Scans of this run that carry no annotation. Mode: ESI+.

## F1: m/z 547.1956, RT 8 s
233.0788:12.4
337.1050:100.0
338.1087:18.4

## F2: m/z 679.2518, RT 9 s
337.1048:47.1
338.1086:10.8
365.1369:100.0
366.1400:22.3

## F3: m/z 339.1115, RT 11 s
105.0340:37.5
149.0124:7.4
149.0597:7.4
150.9855:5.3
151.0107:5.6
163.0753:31.5
169.0152:6.4
179.0006:4.0
215.0220:8.6
337.1050:100.0
339.1089:7.1

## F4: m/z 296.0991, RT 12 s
149.0590:6.9
160.9908:7.8
179.0037:34.9
180.0087:6.7
194.9477:9.4
197.0119:67.2
199.0413:7.6
215.0222:100.0
216.0253:6.4
222.9380:8.2
233.0323:9.1
250.9339:6.6
267.0570:5.6
285.0620:11.2

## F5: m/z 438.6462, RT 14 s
126.0534:17.0
138.0550:100.0
143.0180:14.7
144.0654:17.9
161.0301:16.6
168.0657:16.5
169.0366:10.6
186.0757:18.2
187.0477:16.3
203.0418:14.8
204.0844:14.3
245.0502:35.7
263.0625:37.2
305.0723:11.9

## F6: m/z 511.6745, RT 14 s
138.0546:4.9
203.0531:5.0
365.1059:100.0
366.1106:15.9

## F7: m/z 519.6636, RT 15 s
90.9761:6.2
104.9926:5.3
116.9928:10.9
134.0187:12.3
158.9655:11.4
172.9800:18.9
184.9809:10.5
202.9915:8.9
203.0530:100.0
204.0572:8.0
205.0593:8.9
337.1058:34.9
338.1144:6.6
406.1356:5.6

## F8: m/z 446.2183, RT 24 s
86.0965:53.3
87.0999:4.4
132.1023:100.0
133.1043:7.3
149.0599:13.6
233.0794:7.6
261.1083:4.1

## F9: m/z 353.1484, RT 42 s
105.0328:8.0
115.0069:9.1
131.0010:9.7
133.0174:13.1
151.0266:15.8
171.0311:8.1
173.0497:12.9
189.0441:29.2
191.0590:66.6
207.0555:23.1
209.0688:65.4
219.0546:51.9
237.0650:100.0
238.0703:10.5

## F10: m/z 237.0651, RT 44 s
95.0509:6.8
105.0333:100.0
112.9670:6.1
114.0450:13.2
130.9758:10.7
146.9742:5.9
148.9888:12.3
163.0750:17.5
164.9859:6.8
167.0226:5.9
189.0408:6.3
197.0107:5.6
205.0145:5.5
215.0235:13.8

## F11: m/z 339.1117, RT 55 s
105.0343:56.6
146.0617:13.4
163.0766:35.0
171.0859:13.2
183.0988:66.9
188.0719:37.1
197.0129:9.9
205.0986:7.4
206.0953:10.6
215.0256:13.8
217.0743:12.8
267.0534:9.1
285.0651:8.7
337.1053:100.0

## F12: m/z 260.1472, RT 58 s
118.0471:20.3
125.0959:4.9
127.0512:13.8
144.0627:16.8
151.0695:9.1
162.0810:13.6
171.0862:100.0
173.0482:5.3
180.0915:50.3
181.0525:4.6
191.0587:4.4
199.0646:20.0
217.0753:48.9
235.0858:7.8

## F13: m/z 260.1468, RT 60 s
84.0445:7.2
86.0954:4.9
118.0469:27.0
125.0960:10.1
127.0515:20.2
144.0631:14.0
151.0718:7.1
162.0814:18.8
171.0859:100.0
173.0491:6.6
180.0909:57.2
199.0641:24.4
217.0747:59.1
235.0847:11.0

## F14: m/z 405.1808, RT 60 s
181.0547:5.5
188.0680:4.1
199.0635:43.4
217.0745:100.0
218.0774:6.1
227.0597:10.3
235.0863:32.3
236.0873:4.4
245.0697:75.5
246.0752:5.0
263.0815:50.4
341.1637:4.0

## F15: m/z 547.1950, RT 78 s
233.0798:15.6
245.1138:4.1
337.1058:100.0
338.1095:21.8

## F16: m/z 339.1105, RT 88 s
105.0335:35.9
163.0772:29.7
167.0243:4.1
215.0229:4.7
337.1047:100.0
339.1138:5.6

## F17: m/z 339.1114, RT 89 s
105.0340:36.5
139.0403:5.7
163.0755:30.1
215.0288:5.0
217.0779:4.1
337.1063:100.0

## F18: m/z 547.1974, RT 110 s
233.0797:12.0
337.1058:100.0
338.1094:20.6

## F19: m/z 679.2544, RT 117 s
337.1050:52.8
338.1086:12.5
365.1370:100.0
366.1422:23.2
367.1442:4.9

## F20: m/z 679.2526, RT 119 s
337.1057:56.4
338.1107:10.0
365.1374:100.0
366.1397:24.7

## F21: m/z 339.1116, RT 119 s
105.0330:37.6
149.0126:15.0
149.0612:7.3
151.0082:4.5
163.0762:27.4
167.0257:4.3
173.0131:4.8
197.0105:4.3
215.0238:13.9
217.0815:4.9
233.0788:6.0
337.1057:100.0
337.1998:4.9
339.1078:5.6

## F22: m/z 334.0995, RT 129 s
105.0337:29.1
149.0603:100.0
150.0643:11.0

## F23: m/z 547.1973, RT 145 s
233.0798:13.7
337.1061:100.0
338.1095:20.7

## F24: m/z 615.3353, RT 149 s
129.1016:25.5
157.0986:18.9
171.0742:10.7
171.1500:18.7
173.0923:17.0
199.1085:25.6
199.1446:29.3
201.0879:18.7
227.1034:28.8
316.1528:100.0
317.1549:24.0
405.7093:18.9
417.2018:30.2
598.3354:18.6

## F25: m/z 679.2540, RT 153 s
337.1056:48.6
338.1111:9.4
365.1373:100.0
366.1399:20.9

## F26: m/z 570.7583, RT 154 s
121.0282:12.8
126.0563:10.5
151.0401:6.8
167.0351:15.2
171.1132:10.3
197.0453:16.9
204.0886:10.4
213.1248:100.0
214.1257:10.2
261.1119:8.4
274.0939:36.6
314.1725:14.3
337.1060:22.7
365.1346:13.3

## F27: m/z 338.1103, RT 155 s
105.0315:43.3
149.0127:46.5
197.0139:47.3
215.0240:98.4
218.0859:36.3
247.0838:29.7
285.0657:31.6
338.1124:100.0

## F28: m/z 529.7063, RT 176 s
126.0558:7.1
130.0647:7.3
267.1584:11.1
283.1545:21.0
348.1327:12.1
355.1375:11.3
396.6559:39.6
397.1553:17.6
408.1514:22.8
408.6509:8.2
447.6711:7.8
456.6778:100.0
457.1783:60.4
457.6825:11.4

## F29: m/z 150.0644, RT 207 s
77.0384:19.2
95.0498:38.1
96.0535:4.7
105.0361:100.0
106.0395:8.0

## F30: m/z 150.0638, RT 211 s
77.0393:16.3
95.0497:20.2
105.0345:100.0
106.0394:7.1

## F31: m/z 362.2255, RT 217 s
89.0597:17.6
105.0341:78.1
107.0497:26.0
133.0878:6.2
145.0634:5.8
163.0765:100.0
164.0785:12.9
177.0074:8.1
199.1223:6.3
213.1077:7.5
255.1116:7.2
273.1272:18.2
283.1112:5.8
301.1208:12.6

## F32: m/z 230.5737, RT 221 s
77.0394:8.5
95.0495:12.1
105.0343:100.0
106.0374:9.7
149.0607:56.6
150.0637:9.3
160.9921:11.7
163.0290:5.8
179.0027:28.8
197.0136:48.8
198.0170:4.3
215.0243:76.7
216.0280:6.7

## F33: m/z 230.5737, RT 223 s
77.0388:6.9
95.0492:11.4
105.0344:100.0
106.0378:10.0
149.0607:50.5
150.0640:6.8
160.9922:10.6
163.0289:4.5
179.0030:26.4
197.0137:43.3
215.0243:66.2
216.0279:5.4

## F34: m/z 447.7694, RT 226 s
89.0597:78.3
102.0677:12.5
105.0339:17.3
133.0866:100.0
144.0781:12.5
149.0596:14.4
177.1120:50.7
233.0802:47.6
234.0848:24.3
235.0901:26.9
240.1105:14.4
247.0883:19.6
251.0805:15.2
425.2284:27.8

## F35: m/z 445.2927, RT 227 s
133.0870:6.9
233.0803:100.0
234.0831:12.3

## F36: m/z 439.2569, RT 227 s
89.0609:11.0
124.0851:4.4
133.0865:19.4
177.1138:7.1
215.0228:4.0
229.0757:5.7
231.1008:11.3
233.0809:100.0
234.0830:6.0
239.0037:4.0
247.0858:10.8
283.0318:5.4
319.1253:6.2
437.2508:9.6

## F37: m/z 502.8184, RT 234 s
89.0602:55.1
102.0685:18.4
124.0809:5.4
133.0867:100.0
134.0907:8.0
144.0786:10.2
155.1009:7.7
177.1138:29.6
215.0257:5.1
221.1421:12.0
233.0779:8.5
277.1065:14.2
285.0664:5.2
459.1372:6.7

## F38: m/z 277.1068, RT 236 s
105.0333:9.2
105.0693:13.1
107.0497:40.7
119.0734:12.9
120.0824:8.1
133.0647:24.0
137.0980:13.3
145.0664:11.6
147.0810:11.9
187.1127:7.7
197.0166:8.6
215.0262:11.2
232.1705:21.0
277.1060:100.0

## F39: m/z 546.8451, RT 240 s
89.0598:10.3
133.0867:13.7
177.1134:5.5
233.0801:13.4
337.1072:100.0
338.1110:17.8

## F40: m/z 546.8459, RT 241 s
233.0800:15.6
337.1074:100.0
338.1114:17.9

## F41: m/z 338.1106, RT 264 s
81.0702:28.8
105.0319:22.3
149.0563:26.4
157.0997:21.1
159.1183:21.8
167.0705:35.7
175.1098:20.1
176.0735:21.6
277.1819:43.2
278.1836:40.8
335.1803:22.5
336.1902:90.4
336.2222:37.6
338.1111:100.0

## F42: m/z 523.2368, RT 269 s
169.0504:7.2
425.2696:100.0
426.2727:33.6
427.2768:4.2
443.2812:26.9
444.2815:9.0
521.3030:6.9
523.2379:33.2

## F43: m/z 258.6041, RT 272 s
95.0492:4.5
105.0335:100.0
106.0367:9.2
160.9914:9.6
163.0758:37.3
164.0797:6.2
179.0023:20.8
197.0126:40.5
215.0234:57.7
216.0269:4.8

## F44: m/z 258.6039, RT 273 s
95.0494:4.5
105.0335:100.0
106.0369:9.3
160.9917:9.4
163.0754:36.9
164.0790:5.1
179.0019:17.3
197.0123:28.7
215.0235:48.5
216.0265:4.3
233.0342:4.3

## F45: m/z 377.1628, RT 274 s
105.0337:40.5
149.0604:10.0
160.9917:6.1
163.0760:9.2
179.0024:11.6
191.0598:4.1
197.0130:21.5
209.0681:10.1
215.0231:43.8
258.1024:100.0
295.0895:13.9
313.0959:26.4

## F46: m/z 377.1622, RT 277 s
105.0334:20.8
145.0707:8.2
160.9916:10.2
179.0022:22.9
191.0590:9.8
197.0125:38.7
197.0836:23.7
206.0890:12.3
209.0683:11.4
215.0230:61.6
258.1021:100.0
277.0754:10.2
295.0856:50.3
313.0956:26.5

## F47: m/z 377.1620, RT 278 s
85.0285:11.6
105.0334:42.4
145.0709:10.8
163.0756:30.4
179.0020:22.6
191.0596:10.8
197.0123:40.0
197.0831:23.7
206.0894:17.5
209.0683:10.9
215.0225:70.5
258.1015:100.0
295.0858:54.7
313.0959:33.4

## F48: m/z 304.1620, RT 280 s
105.0352:31.1
160.9916:19.1
165.1279:18.2
179.0001:27.7
189.0444:14.9
191.0587:13.6
197.0125:62.9
215.0229:100.0
229.0739:27.2
231.0891:18.9
247.0850:52.1
253.1105:16.1
269.1084:27.2
287.1157:45.6

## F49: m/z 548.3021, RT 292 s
133.1016:4.7
184.0728:5.2
233.0767:14.9
307.1847:5.4
337.1024:100.0
338.1073:18.4
339.1110:4.7
391.2613:4.6
409.2745:8.2
512.2745:4.6
530.2897:8.7
548.3030:5.2

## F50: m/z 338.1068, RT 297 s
98.9741:24.6
105.0325:43.6
163.0720:19.0
169.0819:21.8
197.0112:32.5
215.0193:30.3
229.0771:22.0
247.0829:28.4
285.0608:28.0
285.1007:24.4
335.1820:21.1
338.1093:100.0

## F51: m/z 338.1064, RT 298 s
105.0343:63.8
121.0656:33.8
123.0436:43.8
135.0794:35.4
144.1042:33.8
149.0613:96.7
153.0904:33.8
197.0090:38.8
215.0245:60.4
229.0725:37.1
285.0638:33.8
287.1109:41.7
336.1881:40.8
338.1054:100.0

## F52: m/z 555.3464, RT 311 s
245.1502:5.7
337.2471:4.6
355.2601:100.0
356.2637:27.5
357.2673:4.1
373.2704:20.1
374.2748:5.1
516.3109:4.3

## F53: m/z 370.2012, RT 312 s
119.0837:9.6
133.0999:9.1
145.0995:15.7
159.1154:15.0
185.1308:10.0
199.1463:14.7
213.1612:16.9
227.1770:13.1
239.1768:16.1
245.1519:13.5
254.2009:19.6
273.1829:10.5
355.2598:100.0
356.2624:10.1

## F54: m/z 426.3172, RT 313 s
145.0996:4.1
147.1150:4.2
159.1153:5.2
199.1468:4.5
213.1611:6.9
245.1524:6.6
337.2497:6.3
355.2599:100.0
356.2626:23.0
373.2711:8.3

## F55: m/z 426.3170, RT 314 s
159.1152:4.8
213.1624:7.0
227.1757:5.3
245.1503:7.0
337.2495:4.8
355.2598:100.0
356.2622:24.0
373.2694:8.6

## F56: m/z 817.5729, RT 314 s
337.2490:4.0
355.2593:100.0
356.2632:25.4
373.2697:56.7
374.2731:15.7

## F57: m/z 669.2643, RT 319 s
169.0982:6.6
227.1408:23.7
287.1596:6.7
309.1369:4.4
337.0988:6.9
369.1639:6.4
429.1821:7.9
489.2065:14.9
549.2229:28.1
550.2238:8.0
609.2438:62.2
610.2457:16.4
611.2526:4.4
669.2650:100.0

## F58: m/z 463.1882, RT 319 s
105.0355:1.7
147.1172:1.9
149.0578:2.0
153.0916:1.8
171.1035:1.9
215.1762:1.7
233.0779:7.0
234.0779:2.3
261.1091:1.7
347.1078:13.2
348.1104:3.2
461.2477:3.7
461.2767:4.5
463.1890:100.0

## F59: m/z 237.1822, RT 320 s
79.0520:4.4
81.0694:7.4
95.0471:9.7
105.0324:100.0
105.0707:4.6
106.0351:4.5
107.0833:5.4
109.0631:7.9
123.1156:4.4
127.1108:7.2
133.0997:13.1
151.1100:12.4
163.0731:13.1

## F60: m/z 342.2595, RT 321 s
85.0273:95.2
105.0318:100.0
106.0352:7.4
109.0997:6.0
144.0990:7.0
147.0076:6.4
157.0489:8.3
163.0734:83.9
163.1472:8.3
164.0757:9.5
181.1579:9.2
283.1878:23.4
285.1921:16.5
342.2583:31.6

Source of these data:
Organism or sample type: Homo sapiens
Acquired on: maXis
Preparation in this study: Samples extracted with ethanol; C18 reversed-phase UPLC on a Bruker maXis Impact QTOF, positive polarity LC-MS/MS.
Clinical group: healthy late preterm infant
Material: feces
Method: C18 RP-UPLC maXis Impact positive mode
